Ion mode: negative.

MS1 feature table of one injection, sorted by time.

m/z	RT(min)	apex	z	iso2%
698.511	16.85	2.7e1	-	-
176.851	16.85	6.1e0	-	-
572.424	16.85	3.9e1	-	-
452.322	16.85	3.1e1	-	-
263.165	16.86	2.6e1	-	-
325.190	16.86	2.0e1	-	-
693.525	16.86	2.0e1	-	-
125.929	16.86	1.5e1	-	-
219.831	16.86	8.1e0	-	-
407.260	16.87	1.6e1	-	-
639.469	16.88	2.6e1	-	-
669.510	16.88	2.1e1	-	-
926.227	16.88	1.9e1	-	-
637.166	16.88	1.3e1	-	-
655.490	16.88	1.0e1	-	-
517.134	16.88	9.1e0	-	-
423.320	16.88	8.1e0	-	-
710.546	16.88	7.1e0	-	-
683.498	16.89	3.6e1	-	-
667.507	16.89	2.1e1	-	-
197.808	16.89	1.1e1	-	-
482.325	16.89	1.0e1	-	-
668.480	16.90	8.1e0	-	-
713.189	16.90	2.7e1	-	-
779.632	16.90	6.1e0	-	-
466.339	16.91	1.7e1	-	-
137.897	16.91	5.1e0	-	-
926.240	16.92	1.4e1	-	-
627.413	16.92	4.1e0	-	-
201.861	16.93	2.5e1	-	-
135.894	16.93	2.0e1	-	-
955.571	16.94	1.1e1	-	-
499.350	16.94	5.1e0	-	-
117.922	16.95	4.0e1	-	-
577.440	16.95	2.0e1	-	-
902.658	16.95	1.3e1	-	-
750.410	16.95	1.6e1	-	-
709.529	16.96	7.9e0	-	-
675.355	16.97	3.7e1	-	-
716.381	16.97	2.0e1	-	-
278.223	16.98	1.8e1	-	-
1527.975	16.98	1.7e1	-	-
1466.945	16.98	1.4e1	-	-
123.903	16.98	1.3e1	-	-
778.382	16.99	2.4e1	-	-
742.409	16.99	2.0e1	-	-
752.396	16.99	1.1e1	-	-
785.478	17.00	3.9e1	-	-
573.290	17.00	3.5e1	-	-
757.421	17.00	3.1e1	-	-
764.368	17.00	2.8e1	-	-
804.411	17.00	2.2e1	-	-
143.072	17.00	2.0e1	-	-
787.410	17.01	2.4e1	-	-
796.295	17.01	1.4e1	-	-
125.902	17.01	9.1e0	-	-
849.459	17.01	1.7e1	-	-
102.933	17.01	1.5e1	-	-
182.985	17.01	1.4e1	-	-
719.157	17.01	7.1e0	-	-
669.510	17.02	2.0e1	-	-
118.902	17.03	2.4e1	-	-
867.461	17.03	2.1e1	-	-
868.452	17.04	9.1e0	-	-
925.213	17.05	3.1e1	-	-
945.499	17.05	2.3e1	-	-
1065.563	17.05	1.8e1	-	-
876.467	17.06	3.4e1	-	-
974.528	17.06	2.9e1	-	-
439.370	17.06	1.4e1	-	-
927.452	17.06	1.0e1	-	-
613.319	17.06	1.3e1	-	-
523.353	17.06	9.1e0	-	-
807.637	17.07	2.8e1	-	-
956.555	17.07	2.5e1	-	-
184.862	17.07	1.5e1	-	-
846.464	17.07	1.3e1	-	-
184.866	17.08	2.1e1	-	-
695.544	17.08	1.8e1	-	-
145.923	17.08	1.3e1	-	-
265.146	17.08	1.2e1	-	-
915.490	17.09	3.6e1	-	-
178.841	17.09	1.0e1	-	-
713.176	17.10	2.6e1	-	-
218.824	17.11	3.7e1	-	-
691.541	17.11	2.9e1	-	-
926.234	17.11	2.1e1	-	-
293.181	17.11	1.7e1	-	-
220.826	17.11	1.4e1	-	-
132.868	17.12	1.1e1	-	-
843.430	17.12	1.9e1	-	-
222.837	17.13	1.3e1	-	-
916.667	17.13	1.0e1	-	-
718.940	17.13	8.3e0	-	-
467.337	17.14	2.8e1	-	-
912.517	17.14	7.1e0	-	-
220.823	17.15	2.2e1	-	-
118.902	17.15	2.2e1	-	-
650.230	17.15	8.1e0	-	-
679.410	17.16	1.9e1	-	-
